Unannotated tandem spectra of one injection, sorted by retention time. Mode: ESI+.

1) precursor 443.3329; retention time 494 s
| m/z | rel. int. |
|---|---|
| 117.0974 | 26 |
| 117.9356 | 29 |
| 148.1021 | 30 |
| 261.1312 | 39 |
| 274.9893 | 22 |
| 288.8398 | 21 |
| 312.3053 | 25 |
| 314.1453 | 26 |
| 346.7001 | 21 |
| 410.4390 | 29 |
| 424.9424 | 23 |
| 428.4656 | 23 |
| 441.4000 | 24 |
| 443.3335 | 999 |

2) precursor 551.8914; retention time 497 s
| m/z | rel. int. |
|---|---|
| 117.0904 | 999 |
| 117.1081 | 620 |
| 176.9778 | 568 |
| 178.1141 | 568 |
| 192.0226 | 568 |
| 200.8681 | 542 |
| 212.1712 | 560 |
| 255.1500 | 586 |
| 297.2516 | 594 |
| 327.1930 | 612 |
| 363.1813 | 680 |
| 389.2443 | 732 |
| 447.2908 | 586 |
| 481.2131 | 560 |

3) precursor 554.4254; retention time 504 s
| m/z | rel. int. |
|---|---|
| 87.0483 | 234 |
| 89.0606 | 548 |
| 117.0888 | 258 |
| 134.0923 | 234 |
| 178.1168 | 297 |
| 239.1514 | 234 |
| 283.0079 | 237 |
| 327.2034 | 678 |
| 362.1328 | 262 |
| 407.2034 | 251 |
| 419.1806 | 999 |
| 420.1847 | 381 |
| 455.9519 | 237 |
| 554.4183 | 251 |

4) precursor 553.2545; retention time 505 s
| m/z | rel. int. |
|---|---|
| 87.0464 | 30 |
| 113.1368 | 24 |
| 119.0890 | 42 |
| 120.0904 | 26 |
| 137.1340 | 26 |
| 157.0312 | 26 |
| 196.9766 | 25 |
| 202.1040 | 29 |
| 221.1388 | 29 |
| 419.1811 | 71 |
| 420.1883 | 34 |
| 550.6246 | 36 |
| 551.6369 | 25 |
| 553.2545 | 999 |

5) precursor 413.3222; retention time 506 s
| m/z | rel. int. |
|---|---|
| 119.0847 | 146 |
| 131.0845 | 68 |
| 145.1007 | 56 |
| 148.1189 | 68 |
| 166.8734 | 76 |
| 249.8936 | 57 |
| 264.0504 | 65 |
| 282.2725 | 74 |
| 294.2227 | 83 |
| 324.1703 | 77 |
| 350.2103 | 61 |
| 360.8967 | 84 |
| 410.4509 | 61 |
| 413.3219 | 999 |

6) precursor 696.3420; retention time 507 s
| m/z | rel. int. |
|---|---|
| 160.0599 | 85 |
| 175.1315 | 119 |
| 227.1296 | 73 |
| 337.0246 | 128 |
| 393.0874 | 236 |
| 525.1836 | 362 |
| 526.1900 | 154 |
| 581.2411 | 999 |
| 582.2447 | 261 |
| 583.2462 | 145 |
| 637.3011 | 749 |
| 638.3128 | 358 |
| 639.3053 | 139 |
| 659.2849 | 664 |

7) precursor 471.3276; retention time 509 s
| m/z | rel. int. |
|---|---|
| 87.0483 | 54 |
| 118.0846 | 54 |
| 135.0007 | 56 |
| 142.1253 | 51 |
| 167.9743 | 56 |
| 181.1647 | 44 |
| 228.2004 | 50 |
| 284.8400 | 59 |
| 287.1799 | 45 |
| 342.6772 | 46 |
| 413.2669 | 45 |
| 422.4320 | 44 |
| 465.7197 | 52 |
| 471.3275 | 999 |

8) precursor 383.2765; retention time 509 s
| m/z | rel. int. |
|---|---|
| 136.0745 | 79 |
| 145.0528 | 69 |
| 145.0959 | 71 |
| 184.8976 | 69 |
| 195.1090 | 88 |
| 219.1068 | 74 |
| 239.1544 | 82 |
| 269.1362 | 78 |
| 269.2703 | 71 |
| 274.9563 | 75 |
| 325.2629 | 69 |
| 341.1914 | 89 |
| 365.0324 | 75 |
| 383.2756 | 999 |

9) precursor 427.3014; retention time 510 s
| m/z | rel. int. |
|---|---|
| 82.9471 | 34 |
| 121.0647 | 37 |
| 154.1599 | 38 |
| 190.8728 | 34 |
| 191.0761 | 33 |
| 192.9962 | 33 |
| 197.1441 | 39 |
| 201.1218 | 48 |
| 268.7942 | 35 |
| 321.0462 | 35 |
| 343.2331 | 37 |
| 371.2073 | 37 |
| 425.2794 | 68 |
| 427.3005 | 999 |

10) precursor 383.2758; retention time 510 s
| m/z | rel. int. |
|---|---|
| 80.9515 | 117 |
| 87.9501 | 107 |
| 93.0690 | 84 |
| 128.1043 | 88 |
| 136.1186 | 107 |
| 144.0943 | 82 |
| 164.9097 | 92 |
| 176.0692 | 124 |
| 178.0319 | 90 |
| 179.0359 | 87 |
| 217.1690 | 82 |
| 367.3224 | 88 |
| 376.8356 | 82 |
| 383.2774 | 999 |

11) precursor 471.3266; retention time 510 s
| m/z | rel. int. |
|---|---|
| 116.9662 | 64 |
| 138.9042 | 64 |
| 140.0663 | 68 |
| 148.8602 | 87 |
| 157.0163 | 86 |
| 180.9935 | 74 |
| 184.8939 | 162 |
| 200.8681 | 74 |
| 217.1163 | 75 |
| 219.1097 | 62 |
| 229.1533 | 68 |
| 329.2546 | 77 |
| 423.4266 | 65 |
| 471.3273 | 999 |

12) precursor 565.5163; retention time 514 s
| m/z | rel. int. |
|---|---|
| 95.0886 | 62 |
| 109.1020 | 66 |
| 281.3019 | 80 |
| 282.2781 | 999 |
| 283.2834 | 153 |
| 284.2873 | 53 |
| 299.3047 | 173 |
| 300.3051 | 51 |
| 309.3257 | 211 |
| 310.3091 | 732 |
| 311.3154 | 92 |
| 327.3327 | 191 |
| 328.3348 | 94 |
| 565.5156 | 172 |

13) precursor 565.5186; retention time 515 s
| m/z | rel. int. |
|---|---|
| 95.0877 | 62 |
| 115.0735 | 49 |
| 281.2973 | 232 |
| 282.2797 | 849 |
| 283.2814 | 369 |
| 284.2809 | 56 |
| 299.3048 | 222 |
| 300.3080 | 73 |
| 309.3264 | 157 |
| 310.3096 | 999 |
| 311.3133 | 319 |
| 327.3372 | 164 |
| 485.3040 | 53 |
| 565.5167 | 263 |

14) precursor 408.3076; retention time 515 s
| m/z | rel. int. |
|---|---|
| 94.0285 | 316 |
| 108.0435 | 106 |
| 122.0582 | 272 |
| 123.0664 | 127 |
| 136.0737 | 173 |
| 164.1040 | 241 |
| 178.1214 | 427 |
| 179.1214 | 124 |
| 192.1355 | 141 |
| 206.1548 | 362 |
| 250.1772 | 999 |
| 251.1802 | 322 |
| 266.1610 | 104 |
| 266.1721 | 102 |

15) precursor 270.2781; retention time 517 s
| m/z | rel. int. |
|---|---|
| 118.0653 | 77 |
| 122.0731 | 73 |
| 137.0969 | 80 |
| 142.1255 | 76 |
| 168.0544 | 71 |
| 173.0723 | 79 |
| 186.1026 | 73 |
| 209.8498 | 69 |
| 212.0962 | 80 |
| 214.1363 | 80 |
| 230.1384 | 101 |
| 231.1305 | 76 |
| 255.2551 | 70 |
| 270.2790 | 999 |

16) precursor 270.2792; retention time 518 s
| m/z | rel. int. |
|---|---|
| 102.0936 | 93 |
| 117.9595 | 92 |
| 122.1104 | 86 |
| 124.0887 | 100 |
| 130.1260 | 80 |
| 136.0375 | 82 |
| 136.0885 | 97 |
| 148.0905 | 174 |
| 186.1855 | 89 |
| 189.0784 | 78 |
| 225.7507 | 78 |
| 229.0602 | 82 |
| 230.1346 | 137 |
| 270.2785 | 999 |

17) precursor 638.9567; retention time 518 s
| m/z | rel. int. |
|---|---|
| 99.0832 | 285 |
| 117.0920 | 762 |
| 175.1325 | 720 |
| 186.1215 | 292 |
| 233.1724 | 999 |
| 291.2195 | 649 |
| 313.1978 | 428 |
| 371.2503 | 298 |
| 429.2805 | 340 |
| 503.3178 | 285 |
| 506.3252 | 285 |
| 525.1619 | 298 |
| 545.3558 | 285 |
| 621.4310 | 451 |

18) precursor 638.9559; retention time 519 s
| m/z | rel. int. |
|---|---|
| 117.0913 | 999 |
| 165.0299 | 443 |
| 175.1337 | 584 |
| 255.1516 | 491 |
| 311.3052 | 326 |
| 313.1972 | 399 |
| 331.2046 | 403 |
| 353.1843 | 709 |
| 371.2346 | 608 |
| 389.2485 | 572 |
| 429.2793 | 487 |
| 447.2939 | 370 |
| 545.3643 | 350 |
| 582.2469 | 342 |

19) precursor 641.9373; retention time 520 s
| m/z | rel. int. |
|---|---|
| 117.0927 | 166 |
| 155.0257 | 54 |
| 155.1910 | 55 |
| 175.1324 | 73 |
| 177.1156 | 76 |
| 184.8816 | 53 |
| 193.1411 | 62 |
| 213.1222 | 54 |
| 215.1410 | 53 |
| 447.2954 | 78 |
| 554.8860 | 65 |
| 563.3687 | 84 |
| 640.4252 | 121 |
| 641.9344 | 999 |

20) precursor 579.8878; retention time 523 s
| m/z | rel. int. |
|---|---|
| 87.0472 | 999 |
| 109.1020 | 221 |
| 117.0940 | 337 |
| 155.0874 | 214 |
| 203.1251 | 281 |
| 261.1620 | 324 |
| 359.2007 | 288 |
| 371.2431 | 209 |
| 381.3015 | 363 |
| 475.2846 | 252 |
| 533.3283 | 227 |
| 559.3573 | 500 |
| 559.8605 | 276 |
| 570.0301 | 206 |

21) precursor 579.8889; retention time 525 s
| m/z | rel. int. |
|---|---|
| 82.9456 | 537 |
| 87.0441 | 644 |
| 117.0936 | 652 |
| 146.0992 | 512 |
| 184.8849 | 603 |
| 203.1293 | 586 |
| 335.2129 | 702 |
| 381.2951 | 627 |
| 457.2791 | 611 |
| 519.2614 | 883 |
| 533.3223 | 553 |
| 545.3552 | 776 |
| 559.3629 | 999 |
| 559.8555 | 793 |

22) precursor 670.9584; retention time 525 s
| m/z | rel. int. |
|---|---|
| 117.0928 | 124 |
| 172.1070 | 26 |
| 186.1207 | 26 |
| 233.1776 | 37 |
| 255.1588 | 66 |
| 291.2158 | 40 |
| 313.2029 | 41 |
| 331.2087 | 27 |
| 371.2406 | 43 |
| 389.2514 | 48 |
| 390.2532 | 31 |
| 545.3557 | 30 |
| 669.4387 | 68 |
| 670.9572 | 999 |

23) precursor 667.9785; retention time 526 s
| m/z | rel. int. |
|---|---|
| 97.0658 | 232 |
| 117.0919 | 739 |
| 118.0949 | 206 |
| 175.1329 | 391 |
| 233.1735 | 456 |
| 255.1574 | 350 |
| 291.2160 | 240 |
| 389.2527 | 224 |
| 390.2547 | 208 |
| 447.2918 | 270 |
| 505.3298 | 281 |
| 545.3669 | 250 |
| 621.4254 | 244 |
| 622.0303 | 999 |

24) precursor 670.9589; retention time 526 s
| m/z | rel. int. |
|---|---|
| 87.0449 | 26 |
| 117.0913 | 58 |
| 175.1322 | 50 |
| 255.2018 | 32 |
| 313.1974 | 43 |
| 331.2003 | 30 |
| 389.2544 | 30 |
| 447.2932 | 28 |
| 505.3371 | 29 |
| 546.3421 | 39 |
| 604.2017 | 32 |
| 621.4127 | 28 |
| 669.4424 | 65 |
| 670.9578 | 999 |

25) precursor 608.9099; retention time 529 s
| m/z | rel. int. |
|---|---|
| 87.0467 | 999 |
| 175.1300 | 224 |
| 203.1265 | 184 |
| 243.1152 | 186 |
| 310.3082 | 289 |
| 399.2321 | 195 |
| 417.2512 | 320 |
| 475.2846 | 267 |
| 533.3152 | 224 |
| 559.3655 | 320 |
| 588.3863 | 428 |
| 588.8917 | 309 |
| 589.3902 | 233 |
| 591.3610 | 208 |

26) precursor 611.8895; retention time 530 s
| m/z | rel. int. |
|---|---|
| 87.0466 | 252 |
| 203.1377 | 101 |
| 282.2778 | 169 |
| 309.3372 | 118 |
| 310.3166 | 101 |
| 380.2396 | 99 |
| 417.2468 | 179 |
| 433.3850 | 99 |
| 588.3774 | 243 |
| 588.8862 | 137 |
| 589.3760 | 171 |
| 609.3355 | 134 |
| 610.3386 | 367 |
| 611.8894 | 999 |

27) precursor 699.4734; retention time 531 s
| m/z | rel. int. |
|---|---|
| 117.0907 | 59 |
| 173.0152 | 30 |
| 175.1344 | 87 |
| 186.1252 | 50 |
| 206.7770 | 31 |
| 233.1744 | 64 |
| 291.2169 | 33 |
| 313.2001 | 40 |
| 389.2451 | 46 |
| 447.2882 | 61 |
| 487.3211 | 30 |
| 563.3848 | 38 |
| 621.4082 | 30 |
| 699.4731 | 999 |

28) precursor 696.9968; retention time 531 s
| m/z | rel. int. |
|---|---|
| 117.0922 | 943 |
| 175.1317 | 999 |
| 215.1448 | 372 |
| 233.1742 | 836 |
| 255.1582 | 207 |
| 313.1971 | 205 |
| 314.1915 | 190 |
| 331.2111 | 216 |
| 371.2360 | 281 |
| 389.2453 | 297 |
| 429.2786 | 261 |
| 430.2794 | 190 |
| 545.3745 | 187 |
| 661.4387 | 194 |

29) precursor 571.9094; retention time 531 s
| m/z | rel. int. |
|---|---|
| 101.0979 | 539 |
| 115.0800 | 452 |
| 116.0876 | 642 |
| 157.1223 | 817 |
| 246.1061 | 591 |
| 261.1485 | 496 |
| 312.2881 | 467 |
| 312.3303 | 510 |
| 371.2367 | 999 |
| 387.2412 | 489 |
| 429.2838 | 737 |
| 447.2993 | 591 |
| 527.3799 | 467 |
| 553.3635 | 715 |

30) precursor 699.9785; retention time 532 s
| m/z | rel. int. |
|---|---|
| 117.0908 | 51 |
| 175.1348 | 52 |
| 186.1242 | 34 |
| 233.1739 | 46 |
| 255.1616 | 43 |
| 291.2208 | 69 |
| 311.2900 | 35 |
| 313.1986 | 42 |
| 371.2409 | 37 |
| 447.2930 | 36 |
| 505.3357 | 30 |
| 563.3815 | 30 |
| 698.4644 | 71 |
| 699.9778 | 999 |

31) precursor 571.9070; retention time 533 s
| m/z | rel. int. |
|---|---|
| 97.0674 | 642 |
| 125.1206 | 663 |
| 133.0837 | 610 |
| 157.1246 | 947 |
| 169.1695 | 821 |
| 177.0123 | 621 |
| 248.1309 | 810 |
| 342.7732 | 631 |
| 353.2268 | 999 |
| 356.3383 | 747 |
| 359.0565 | 631 |
| 513.4699 | 610 |
| 563.3798 | 663 |
| 570.1520 | 642 |

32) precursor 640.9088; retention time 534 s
| m/z | rel. int. |
|---|---|
| 87.0461 | 198 |
| 200.1223 | 56 |
| 203.1251 | 161 |
| 261.1664 | 57 |
| 417.2500 | 73 |
| 457.2726 | 73 |
| 487.3159 | 60 |
| 533.3246 | 56 |
| 588.3817 | 67 |
| 617.4016 | 320 |
| 617.9064 | 194 |
| 618.4091 | 63 |
| 618.9042 | 122 |
| 640.9076 | 999 |

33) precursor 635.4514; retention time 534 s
| m/z | rel. int. |
|---|---|
| 87.0469 | 999 |
| 108.0862 | 561 |
| 117.0923 | 753 |
| 145.0878 | 675 |
| 233.1748 | 524 |
| 261.1760 | 461 |
| 319.2075 | 452 |
| 341.1935 | 479 |
| 359.2031 | 538 |
| 399.2307 | 433 |
| 417.2487 | 616 |
| 533.3251 | 620 |
| 632.4150 | 465 |
| 633.4194 | 484 |

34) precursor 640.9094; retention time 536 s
| m/z | rel. int. |
|---|---|
| 87.0436 | 333 |
| 124.0777 | 146 |
| 158.1244 | 150 |
| 200.1169 | 142 |
| 210.1119 | 140 |
| 261.2223 | 137 |
| 351.7228 | 140 |
| 418.2571 | 146 |
| 475.2790 | 153 |
| 512.6911 | 138 |
| 524.8251 | 157 |
| 617.4041 | 266 |
| 617.9025 | 279 |
| 640.9105 | 999 |

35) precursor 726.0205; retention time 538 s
| m/z | rel. int. |
|---|---|
| 115.0791 | 367 |
| 117.0925 | 999 |
| 155.0673 | 292 |
| 157.1212 | 489 |
| 175.1329 | 853 |
| 176.1329 | 271 |
| 178.0985 | 268 |
| 186.1252 | 886 |
| 233.1774 | 563 |
| 255.1553 | 292 |
| 313.1962 | 322 |
| 331.2054 | 376 |
| 496.2699 | 265 |
| 563.3760 | 489 |

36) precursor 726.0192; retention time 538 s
| m/z | rel. int. |
|---|---|
| 99.0794 | 320 |
| 115.0763 | 199 |
| 117.0920 | 999 |
| 157.1048 | 210 |
| 175.1337 | 828 |
| 176.1332 | 319 |
| 186.1248 | 354 |
| 215.1472 | 246 |
| 233.1735 | 716 |
| 255.1598 | 187 |
| 371.2337 | 207 |
| 389.2506 | 340 |
| 447.2971 | 260 |
| 487.3197 | 269 |

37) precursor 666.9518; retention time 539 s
| m/z | rel. int. |
|---|---|
| 87.0468 | 999 |
| 117.0905 | 407 |
| 203.1275 | 677 |
| 261.1665 | 275 |
| 291.2213 | 206 |
| 341.1974 | 265 |
| 359.2037 | 216 |
| 391.9734 | 227 |
| 417.2414 | 328 |
| 617.4058 | 208 |
| 622.0222 | 464 |
| 646.4277 | 367 |
| 646.9299 | 265 |
| 649.4028 | 356 |

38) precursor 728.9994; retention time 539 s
| m/z | rel. int. |
|---|---|
| 117.0925 | 153 |
| 124.0756 | 29 |
| 175.1320 | 142 |
| 186.1238 | 65 |
| 195.0042 | 46 |
| 233.1786 | 82 |
| 234.1803 | 28 |
| 447.2905 | 44 |
| 505.3301 | 31 |
| 598.9103 | 30 |
| 661.4500 | 36 |
| 686.4427 | 37 |
| 727.4844 | 81 |
| 728.9988 | 999 |

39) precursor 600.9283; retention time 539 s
| m/z | rel. int. |
|---|---|
| 95.0859 | 619 |
| 117.0890 | 539 |
| 140.0783 | 433 |
| 157.1207 | 999 |
| 229.9036 | 493 |
| 256.1453 | 440 |
| 266.1645 | 513 |
| 284.8121 | 446 |
| 350.8996 | 453 |
| 359.7578 | 513 |
| 411.2737 | 579 |
| 430.2747 | 440 |
| 582.4119 | 440 |
| 598.8937 | 480 |

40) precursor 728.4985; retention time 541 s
| m/z | rel. int. |
|---|---|
| 117.0934 | 72 |
| 175.1344 | 83 |
| 186.1249 | 41 |
| 195.0052 | 45 |
| 233.1742 | 77 |
| 291.2139 | 43 |
| 389.2568 | 63 |
| 447.2874 | 36 |
| 487.3236 | 32 |
| 505.3408 | 35 |
| 563.3808 | 35 |
| 621.4175 | 45 |
| 679.4620 | 46 |
| 728.4971 | 999 |

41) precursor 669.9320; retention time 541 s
| m/z | rel. int. |
|---|---|
| 87.0460 | 205 |
| 261.1723 | 72 |
| 377.2493 | 71 |
| 399.2354 | 116 |
| 531.3030 | 80 |
| 534.3326 | 79 |
| 617.4074 | 64 |
| 617.9113 | 131 |
| 623.0279 | 100 |
| 646.4232 | 327 |
| 646.9265 | 103 |
| 647.4213 | 80 |
| 649.4157 | 74 |
| 669.9291 | 999 |

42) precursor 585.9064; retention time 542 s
| m/z | rel. int. |
|---|---|
| 93.0730 | 546 |
| 99.0811 | 589 |
| 115.0757 | 666 |
| 157.1248 | 990 |
| 190.9007 | 794 |
| 254.1417 | 580 |
| 313.2761 | 546 |
| 427.2657 | 897 |
| 538.3133 | 760 |
| 546.3873 | 623 |
| 559.8517 | 589 |
| 583.3381 | 555 |
| 583.3922 | 999 |
| 583.9000 | 777 |

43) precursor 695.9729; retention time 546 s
| m/z | rel. int. |
|---|---|
| 87.0472 | 999 |
| 145.0895 | 151 |
| 175.1360 | 154 |
| 200.1228 | 279 |
| 203.1290 | 300 |
| 255.1557 | 170 |
| 261.1677 | 487 |
| 341.1930 | 193 |
| 359.2032 | 159 |
| 399.2411 | 157 |
| 417.2468 | 192 |
| 475.2875 | 200 |
| 675.4427 | 413 |
| 675.9468 | 475 |

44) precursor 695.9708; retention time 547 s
| m/z | rel. int. |
|---|---|
| 87.0464 | 999 |
| 99.0806 | 450 |
| 157.1255 | 348 |
| 198.8647 | 355 |
| 203.1271 | 922 |
| 359.2029 | 413 |
| 417.2433 | 421 |
| 475.2839 | 384 |
| 525.8458 | 333 |
| 533.3301 | 421 |
| 632.4332 | 362 |
| 649.4045 | 391 |
| 675.4515 | 754 |
| 675.9508 | 556 |

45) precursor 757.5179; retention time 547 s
| m/z | rel. int. |
|---|---|
| 99.0823 | 65 |
| 117.0913 | 146 |
| 123.1130 | 38 |
| 175.1314 | 79 |
| 176.9934 | 39 |
| 186.1260 | 52 |
| 195.0036 | 674 |
| 233.1757 | 81 |
| 447.2930 | 38 |
| 565.5189 | 300 |
| 566.5247 | 147 |
| 567.5169 | 77 |
| 588.5048 | 38 |
| 757.5183 | 999 |

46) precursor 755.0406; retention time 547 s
| m/z | rel. int. |
|---|---|
| 115.0760 | 287 |
| 117.0927 | 731 |
| 175.1336 | 783 |
| 177.1447 | 140 |
| 186.1270 | 251 |
| 195.0031 | 698 |
| 233.1764 | 348 |
| 291.2176 | 142 |
| 313.1965 | 162 |
| 371.2389 | 152 |
| 389.2494 | 319 |
| 505.3404 | 147 |
| 565.5187 | 999 |
| 566.5229 | 462 |

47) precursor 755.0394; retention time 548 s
| m/z | rel. int. |
|---|---|
| 111.1247 | 209 |
| 115.0758 | 274 |
| 117.0918 | 775 |
| 175.1332 | 630 |
| 186.1258 | 345 |
| 195.0033 | 820 |
| 233.1737 | 249 |
| 331.2059 | 227 |
| 389.2484 | 223 |
| 447.2927 | 261 |
| 448.2951 | 235 |
| 563.3783 | 202 |
| 565.5209 | 999 |
| 566.5223 | 593 |

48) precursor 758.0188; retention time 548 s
| m/z | rel. int. |
|---|---|
| 95.0880 | 73 |
| 117.0924 | 151 |
| 175.1334 | 83 |
| 195.0029 | 999 |
| 196.0035 | 83 |
| 233.1757 | 90 |
| 313.1965 | 56 |
| 389.2445 | 61 |
| 505.3349 | 53 |
| 565.5198 | 304 |
| 566.5253 | 145 |
| 621.4106 | 67 |
| 756.5138 | 110 |
| 758.0174 | 749 |

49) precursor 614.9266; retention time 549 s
| m/z | rel. int. |
|---|---|
| 115.0739 | 820 |
| 117.0916 | 935 |
| 157.1233 | 999 |
| 197.1164 | 464 |
| 215.1633 | 920 |
| 269.1303 | 464 |
| 286.0024 | 500 |
| 301.2065 | 478 |
| 353.2269 | 742 |
| 371.2325 | 500 |
| 558.0185 | 578 |
| 563.3752 | 578 |
| 611.3906 | 649 |
| 612.3924 | 621 |

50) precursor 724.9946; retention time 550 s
| m/z | rel. int. |
|---|---|
| 87.0466 | 999 |
| 145.0862 | 330 |
| 175.1328 | 281 |
| 200.1206 | 575 |
| 203.1316 | 696 |
| 233.1759 | 402 |
| 261.1678 | 460 |
| 313.2029 | 385 |
| 341.1956 | 300 |
| 359.1980 | 418 |
| 573.3597 | 300 |
| 704.4664 | 421 |
| 704.9668 | 308 |
| 707.4670 | 421 |

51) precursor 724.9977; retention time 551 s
| m/z | rel. int. |
|---|---|
| 87.0466 | 999 |
| 99.0821 | 167 |
| 117.0917 | 395 |
| 145.0860 | 135 |
| 203.1316 | 609 |
| 229.1393 | 136 |
| 261.1688 | 212 |
| 417.2492 | 345 |
| 533.3306 | 207 |
| 649.4119 | 154 |
| 704.4668 | 400 |
| 704.9727 | 191 |
| 705.4768 | 138 |
| 708.4589 | 175 |

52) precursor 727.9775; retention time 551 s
| m/z | rel. int. |
|---|---|
| 87.0475 | 118 |
| 117.0897 | 57 |
| 145.0866 | 99 |
| 200.1251 | 61 |
| 203.1270 | 130 |
| 204.1336 | 44 |
| 261.1686 | 62 |
| 399.2376 | 52 |
| 475.2882 | 95 |
| 591.3786 | 42 |
| 704.4754 | 162 |
| 704.9760 | 139 |
| 705.9636 | 65 |
| 727.9775 | 999 |

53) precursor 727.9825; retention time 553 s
| m/z | rel. int. |
|---|---|
| 87.0468 | 207 |
| 203.1295 | 63 |
| 261.1719 | 81 |
| 341.2003 | 87 |
| 342.1951 | 57 |
| 417.2517 | 55 |
| 475.3011 | 59 |
| 591.3859 | 71 |
| 649.4141 | 75 |
| 704.4778 | 147 |
| 704.9837 | 58 |
| 705.4847 | 59 |
| 725.5027 | 61 |
| 727.9843 | 999 |

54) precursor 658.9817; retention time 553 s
| m/z | rel. int. |
|---|---|
| 80.9511 | 280 |
| 99.0836 | 407 |
| 103.0718 | 330 |
| 127.0758 | 265 |
| 133.0836 | 277 |
| 157.1242 | 999 |
| 176.0627 | 273 |
| 215.1646 | 480 |
| 217.1083 | 273 |
| 232.1582 | 265 |
| 277.1278 | 300 |
| 487.3152 | 288 |
| 529.9281 | 315 |
| 641.4335 | 277 |

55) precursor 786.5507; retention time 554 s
| m/z | rel. int. |
|---|---|
| 117.0944 | 137 |
| 175.1382 | 144 |
| 176.1540 | 32 |
| 186.1257 | 104 |
| 198.9811 | 34 |
| 215.1488 | 69 |
| 233.1764 | 79 |
| 331.2074 | 36 |
| 371.2477 | 42 |
| 429.2833 | 44 |
| 487.3281 | 45 |
| 563.3818 | 32 |
| 679.4735 | 33 |
| 786.5516 | 999 |

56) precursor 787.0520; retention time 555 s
| m/z | rel. int. |
|---|---|
| 82.9486 | 35 |
| 117.0938 | 339 |
| 157.1189 | 66 |
| 175.1362 | 144 |
| 186.1313 | 62 |
| 195.0087 | 57 |
| 233.1796 | 133 |
| 234.1822 | 46 |
| 371.2496 | 45 |
| 389.2542 | 47 |
| 429.2907 | 37 |
| 487.3537 | 36 |
| 785.5392 | 105 |
| 787.0546 | 999 |

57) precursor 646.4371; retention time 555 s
| m/z | rel. int. |
|---|---|
| 157.1237 | 247 |
| 158.1375 | 132 |
| 177.1318 | 173 |
| 241.0069 | 140 |
| 283.1869 | 166 |
| 362.0218 | 136 |
| 587.5732 | 136 |
| 623.4455 | 309 |
| 623.9326 | 134 |
| 624.4380 | 130 |
| 625.4095 | 201 |
| 632.1102 | 132 |
| 644.5091 | 132 |
| 646.4384 | 999 |

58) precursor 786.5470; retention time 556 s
| m/z | rel. int. |
|---|---|
| 117.0936 | 171 |
| 163.1222 | 39 |
| 175.1352 | 80 |
| 176.1376 | 63 |
| 198.9765 | 42 |
| 233.1775 | 66 |
| 291.2215 | 65 |
| 313.2021 | 39 |
| 331.2099 | 48 |
| 447.2963 | 65 |
| 505.3439 | 51 |
| 603.3993 | 42 |
| 621.4093 | 39 |
| 786.5481 | 999 |

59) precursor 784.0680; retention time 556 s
| m/z | rel. int. |
|---|---|
| 115.0783 | 431 |
| 117.0945 | 992 |
| 157.1064 | 546 |
| 175.1369 | 617 |
| 195.0064 | 375 |
| 198.9741 | 642 |
| 233.1752 | 999 |
| 255.1630 | 368 |
| 367.2703 | 338 |
| 447.3008 | 453 |
| 505.3441 | 375 |
| 545.3860 | 360 |
| 679.4661 | 364 |
| 781.5070 | 535 |

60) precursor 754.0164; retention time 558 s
| m/z | rel. int. |
|---|---|
| 87.0471 | 999 |
| 88.0489 | 176 |
| 117.0938 | 279 |
| 145.0894 | 168 |
| 175.1329 | 238 |
| 200.1232 | 170 |
| 203.1285 | 238 |
| 261.1701 | 178 |
| 319.2094 | 136 |
| 487.3168 | 140 |
| 565.5211 | 320 |
| 591.3663 | 138 |
| 733.4949 | 253 |
| 734.0011 | 194 |

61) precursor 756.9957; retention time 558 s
| m/z | rel. int. |
|---|---|
| 87.0463 | 65 |
| 99.0807 | 57 |
| 195.0044 | 371 |
| 200.1207 | 58 |
| 203.1296 | 110 |
| 255.1600 | 45 |
| 341.1942 | 86 |
| 417.2472 | 82 |
| 565.5170 | 129 |
| 566.5242 | 60 |
| 587.5046 | 56 |
| 733.4956 | 111 |
| 733.9974 | 59 |
| 756.9969 | 999 |

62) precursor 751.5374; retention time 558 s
| m/z | rel. int. |
|---|---|
| 87.0468 | 834 |
| 115.0747 | 281 |
| 117.0941 | 388 |
| 159.1468 | 201 |
| 175.1379 | 354 |
| 203.1284 | 999 |
| 229.1368 | 334 |
| 261.1689 | 474 |
| 341.2014 | 231 |
| 359.2093 | 247 |
| 475.2878 | 502 |
| 565.5231 | 732 |
| 589.3596 | 193 |
| 591.3757 | 251 |

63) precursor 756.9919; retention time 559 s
| m/z | rel. int. |
|---|---|
| 87.0457 | 220 |
| 101.0999 | 64 |
| 145.0890 | 70 |
| 195.0036 | 543 |
| 203.1251 | 71 |
| 261.1692 | 103 |
| 417.2505 | 64 |
| 533.3334 | 94 |
| 565.5183 | 238 |
| 566.5209 | 102 |
| 587.4958 | 61 |
| 733.4907 | 80 |
| 733.9963 | 163 |
| 756.9933 | 999 |

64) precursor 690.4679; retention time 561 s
| m/z | rel. int. |
|---|---|
| 87.0169 | 65 |
| 115.0736 | 61 |
| 125.0851 | 71 |
| 177.1209 | 65 |
| 206.1368 | 63 |
| 215.1604 | 108 |
| 233.1764 | 62 |
| 264.1962 | 79 |
| 310.9826 | 60 |
| 596.1159 | 65 |
| 621.4232 | 82 |
| 643.4388 | 85 |
| 661.7249 | 70 |
| 690.4697 | 999 |

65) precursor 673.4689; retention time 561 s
| m/z | rel. int. |
|---|---|
| 80.9498 | 168 |
| 99.0802 | 365 |
| 157.1222 | 999 |
| 158.1253 | 156 |
| 195.1188 | 198 |
| 215.1609 | 590 |
| 244.1670 | 184 |
| 255.7667 | 188 |
| 257.1611 | 156 |
| 291.1590 | 158 |
| 295.1894 | 202 |
| 396.2709 | 168 |
| 652.4498 | 269 |
| 652.9452 | 200 |

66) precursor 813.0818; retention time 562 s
| m/z | rel. int. |
|---|---|
| 115.0763 | 146 |
| 117.0920 | 999 |
| 118.0970 | 166 |
| 173.1164 | 171 |
| 175.1329 | 277 |
| 186.1237 | 252 |
| 215.1432 | 225 |
| 233.1751 | 431 |
| 234.1809 | 194 |
| 291.2132 | 283 |
| 331.2064 | 146 |
| 429.2762 | 206 |
| 487.3264 | 142 |
| 796.5495 | 156 |

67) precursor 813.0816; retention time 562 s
| m/z | rel. int. |
|---|---|
| 115.0777 | 224 |
| 117.0908 | 999 |
| 175.1340 | 493 |
| 176.1345 | 164 |
| 186.1223 | 679 |
| 215.1463 | 252 |
| 233.1727 | 537 |
| 244.1651 | 311 |
| 291.2131 | 164 |
| 313.1996 | 332 |
| 389.2509 | 249 |
| 447.2841 | 232 |
| 487.3243 | 205 |
| 795.5410 | 195 |

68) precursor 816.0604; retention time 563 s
| m/z | rel. int. |
|---|---|
| 117.0914 | 299 |
| 118.0974 | 125 |
| 175.1324 | 76 |
| 186.1232 | 120 |
| 215.1431 | 91 |
| 233.1738 | 126 |
| 291.2132 | 155 |
| 371.2397 | 82 |
| 389.2439 | 123 |
| 429.2859 | 57 |
| 433.0376 | 54 |
| 487.3194 | 66 |
| 813.3210 | 56 |
| 816.0619 | 999 |

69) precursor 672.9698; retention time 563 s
| m/z | rel. int. |
|---|---|
| 115.0787 | 319 |
| 117.0945 | 348 |
| 157.1192 | 999 |
| 185.8994 | 270 |
| 215.1666 | 369 |
| 260.9751 | 279 |
| 261.1710 | 299 |
| 652.4338 | 303 |
| 653.9295 | 279 |
| 669.4262 | 340 |
| 669.9324 | 610 |
| 670.4240 | 311 |
| 670.4638 | 364 |
| 670.9289 | 692 |

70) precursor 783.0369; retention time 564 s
| m/z | rel. int. |
|---|---|
| 87.0465 | 999 |
| 117.0932 | 304 |
| 175.1325 | 230 |
| 195.0009 | 275 |
| 198.9719 | 500 |
| 200.1192 | 420 |
| 203.1290 | 609 |
| 233.1698 | 315 |
| 261.1675 | 424 |
| 341.1907 | 264 |
| 359.2010 | 347 |
| 533.3337 | 275 |
| 763.0009 | 281 |
| 781.5013 | 352 |

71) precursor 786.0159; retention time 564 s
| m/z | rel. int. |
|---|---|
| 87.0451 | 344 |
| 99.0822 | 52 |
| 102.0717 | 48 |
| 145.0850 | 55 |
| 159.1336 | 50 |
| 175.1347 | 47 |
| 200.1194 | 68 |
| 203.1254 | 200 |
| 417.2463 | 146 |
| 475.2876 | 60 |
| 762.5030 | 85 |
| 763.0051 | 83 |
| 783.0187 | 47 |
| 786.0145 | 999 |

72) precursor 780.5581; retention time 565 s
| m/z | rel. int. |
|---|---|
| 87.0460 | 941 |
| 117.0915 | 205 |
| 145.0866 | 187 |
| 157.1198 | 192 |
| 175.1379 | 190 |
| 198.9744 | 172 |
| 203.1279 | 999 |
| 229.1387 | 310 |
| 261.1682 | 361 |
| 319.2125 | 205 |
| 341.1892 | 266 |
| 475.2841 | 195 |
| 533.3268 | 171 |
| 591.3708 | 259 |

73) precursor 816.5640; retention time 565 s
| m/z | rel. int. |
|---|---|
| 175.1308 | 177 |
| 186.1238 | 304 |
| 215.7802 | 124 |
| 233.1740 | 201 |
| 313.1945 | 285 |
| 389.2570 | 150 |
| 505.3396 | 120 |
| 563.3663 | 171 |
| 785.5109 | 136 |
| 786.0057 | 147 |
| 814.0877 | 141 |
| 814.5569 | 312 |
| 815.0449 | 325 |
| 816.5634 | 999 |

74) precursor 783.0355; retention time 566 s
| m/z | rel. int. |
|---|---|
| 87.0463 | 999 |
| 115.0759 | 198 |
| 117.0928 | 135 |
| 175.1310 | 193 |
| 200.1222 | 158 |
| 203.1286 | 190 |
| 261.1719 | 133 |
| 319.2072 | 127 |
| 341.1952 | 142 |
| 457.2725 | 144 |
| 475.2842 | 166 |
| 476.2859 | 117 |
| 763.0151 | 150 |
| 781.4988 | 203 |

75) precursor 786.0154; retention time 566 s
| m/z | rel. int. |
|---|---|
| 87.0462 | 194 |
| 88.0492 | 99 |
| 145.0876 | 117 |
| 198.9713 | 69 |
| 203.1253 | 145 |
| 255.1580 | 75 |
| 261.1687 | 70 |
| 319.2066 | 64 |
| 417.2454 | 84 |
| 475.2827 | 97 |
| 762.5092 | 156 |
| 762.9940 | 67 |
| 763.5187 | 66 |
| 786.0143 | 999 |

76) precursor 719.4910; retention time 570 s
| m/z | rel. int. |
|---|---|
| 87.0466 | 154 |
| 101.0599 | 139 |
| 117.0909 | 273 |
| 172.1065 | 141 |
| 186.1244 | 139 |
| 190.9061 | 128 |
| 233.0732 | 128 |
| 233.1727 | 181 |
| 330.8550 | 135 |
| 429.2803 | 289 |
| 447.3071 | 166 |
| 524.4747 | 177 |
| 543.3563 | 152 |
| 719.4918 | 999 |

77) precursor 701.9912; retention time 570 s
| m/z | rel. int. |
|---|---|
| 81.0822 | 528 |
| 130.1624 | 528 |
| 157.1224 | 999 |
| 215.1624 | 746 |
| 226.8634 | 500 |
| 234.1792 | 543 |
| 291.2133 | 449 |
| 306.1812 | 536 |
| 353.2368 | 456 |
| 423.7596 | 507 |
| 429.2773 | 456 |
| 541.0566 | 442 |
| 652.4307 | 463 |
| 698.9579 | 500 |

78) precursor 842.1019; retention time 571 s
| m/z | rel. int. |
|---|---|
| 97.0988 | 149 |
| 99.0853 | 151 |
| 117.0922 | 860 |
| 157.1436 | 170 |
| 175.1323 | 999 |
| 176.1397 | 151 |
| 186.1245 | 300 |
| 233.1796 | 362 |
| 234.1780 | 232 |
| 313.1964 | 300 |
| 389.2541 | 307 |
| 424.3776 | 162 |
| 487.3295 | 205 |
| 719.4944 | 222 |

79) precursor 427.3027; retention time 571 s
| m/z | rel. int. |
|---|---|
| 105.0330 | 94 |
| 106.9649 | 106 |
| 107.9665 | 97 |
| 186.8790 | 100 |
| 191.1341 | 86 |
| 227.0311 | 100 |
| 257.0846 | 111 |
| 289.2863 | 103 |
| 298.0203 | 94 |
| 320.0608 | 97 |
| 356.2522 | 125 |
| 425.2844 | 130 |
| 425.4606 | 102 |
| 427.3022 | 999 |

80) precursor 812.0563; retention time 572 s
| m/z | rel. int. |
|---|---|
| 87.0465 | 942 |
| 88.0478 | 247 |
| 101.0968 | 240 |
| 117.0917 | 428 |
| 200.1201 | 308 |
| 203.1271 | 999 |
| 233.1778 | 273 |
| 261.1736 | 287 |
| 319.2137 | 262 |
| 359.2007 | 248 |
| 417.2452 | 282 |
| 475.2811 | 231 |
| 708.4578 | 225 |
| 765.4854 | 219 |

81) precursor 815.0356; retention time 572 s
| m/z | rel. int. |
|---|---|
| 87.0466 | 187 |
| 101.0967 | 51 |
| 117.0914 | 65 |
| 145.0877 | 57 |
| 157.1230 | 46 |
| 203.1290 | 154 |
| 341.1888 | 49 |
| 417.2454 | 77 |
| 418.2547 | 48 |
| 533.3405 | 43 |
| 707.4536 | 52 |
| 791.5333 | 109 |
| 792.5279 | 57 |
| 815.0366 | 999 |

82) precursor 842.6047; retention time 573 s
| m/z | rel. int. |
|---|---|
| 115.0749 | 311 |
| 117.0903 | 999 |
| 124.0856 | 199 |
| 157.1079 | 351 |
| 175.1324 | 753 |
| 186.1223 | 494 |
| 233.1736 | 365 |
| 255.1687 | 236 |
| 291.2145 | 206 |
| 487.3195 | 208 |
| 524.8344 | 175 |
| 679.4671 | 234 |
| 795.5438 | 204 |
| 815.5422 | 168 |

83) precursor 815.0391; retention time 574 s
| m/z | rel. int. |
|---|---|
| 87.0452 | 715 |
| 117.0922 | 274 |
| 146.9873 | 250 |
| 203.1288 | 797 |
| 261.1661 | 229 |
| 320.2137 | 263 |
| 515.8354 | 219 |
| 533.3354 | 240 |
| 689.4366 | 212 |
| 707.4509 | 322 |
| 733.4702 | 263 |
| 791.5373 | 390 |
| 793.5421 | 236 |
| 815.0372 | 999 |

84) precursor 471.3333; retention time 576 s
| m/z | rel. int. |
|---|---|
| 80.9254 | 91 |
| 80.9701 | 87 |
| 133.9692 | 70 |
| 186.1665 | 70 |
| 195.9503 | 69 |
| 216.1499 | 70 |
| 242.8485 | 135 |
| 267.0721 | 71 |
| 329.1730 | 77 |
| 346.0151 | 69 |
| 438.9600 | 70 |
| 442.2021 | 74 |
| 469.3002 | 85 |
| 471.3317 | 999 |

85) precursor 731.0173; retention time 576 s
| m/z | rel. int. |
|---|---|
| 80.9494 | 339 |
| 87.0454 | 325 |
| 115.0759 | 325 |
| 157.1258 | 999 |
| 175.1352 | 457 |
| 195.0043 | 768 |
| 200.1185 | 349 |
| 215.1620 | 457 |
| 228.1184 | 382 |
| 233.1765 | 664 |
| 284.8091 | 335 |
| 391.7599 | 339 |
| 727.4772 | 867 |
| 727.9847 | 462 |

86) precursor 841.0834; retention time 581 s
| m/z | rel. int. |
|---|---|
| 58.9076 | 200 |
| 87.0468 | 785 |
| 117.0887 | 308 |
| 145.0885 | 378 |
| 157.1247 | 209 |
| 200.1235 | 318 |
| 203.1280 | 999 |
| 233.1777 | 258 |
| 255.1551 | 253 |
| 261.1686 | 433 |
| 475.2905 | 241 |
| 707.4563 | 205 |
| 756.4897 | 243 |
| 821.0592 | 255 |

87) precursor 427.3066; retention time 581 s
| m/z | rel. int. |
|---|---|
| 135.0017 | 80 |
| 142.1477 | 67 |
| 142.9024 | 70 |
| 176.0574 | 71 |
| 184.8892 | 141 |
| 204.0517 | 74 |
| 247.1690 | 107 |
| 254.1590 | 67 |
| 255.0821 | 82 |
| 367.7177 | 78 |
| 372.0647 | 66 |
| 381.7514 | 71 |
| 425.2959 | 68 |
| 427.3061 | 999 |

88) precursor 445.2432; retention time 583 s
| m/z | rel. int. |
|---|---|
| 198.8602 | 116 |
| 201.0527 | 112 |
| 243.0979 | 113 |
| 283.1436 | 97 |
| 323.0927 | 94 |
| 329.1848 | 107 |
| 341.1895 | 162 |
| 347.6581 | 110 |
| 399.2366 | 718 |
| 400.2423 | 97 |
| 401.2391 | 105 |
| 443.2836 | 96 |
| 443.3355 | 236 |
| 445.2403 | 999 |

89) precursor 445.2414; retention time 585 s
| m/z | rel. int. |
|---|---|
| 101.1343 | 133 |
| 107.0847 | 183 |
| 107.9649 | 135 |
| 142.9426 | 143 |
| 148.9776 | 119 |
| 149.1086 | 131 |
| 156.9974 | 121 |
| 184.8938 | 155 |
| 208.9045 | 137 |
| 341.1943 | 282 |
| 399.2348 | 139 |
| 443.1989 | 234 |
| 443.3369 | 268 |
| 445.2421 | 999 |

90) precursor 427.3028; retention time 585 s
| m/z | rel. int. |
|---|---|
| 137.0720 | 109 |
| 140.8985 | 115 |
| 152.0088 | 116 |
| 174.1055 | 137 |
| 185.1421 | 129 |
| 199.0984 | 118 |
| 213.9716 | 109 |
| 244.8396 | 111 |
| 258.8131 | 107 |
| 270.2416 | 122 |
| 289.0370 | 105 |
| 309.3527 | 103 |
| 371.1698 | 168 |
| 427.3032 | 999 |

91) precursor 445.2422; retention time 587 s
| m/z | rel. int. |
|---|---|
| 48.0772 | 81 |
| 156.0101 | 77 |
| 162.9103 | 76 |
| 184.8852 | 106 |
| 196.8691 | 111 |
| 222.0457 | 88 |
| 274.1444 | 75 |
| 341.2031 | 207 |
| 342.2014 | 79 |
| 399.2355 | 286 |
| 400.2436 | 71 |
| 442.2807 | 77 |
| 443.3347 | 155 |
| 445.2428 | 999 |

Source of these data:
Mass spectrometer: maxis
Preparation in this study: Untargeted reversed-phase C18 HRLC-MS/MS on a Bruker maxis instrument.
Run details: run type: medium control; medium: CA-MHB
Project: UCSD U01 iARM Preliminary Metabolomics Untargeted RP-C18
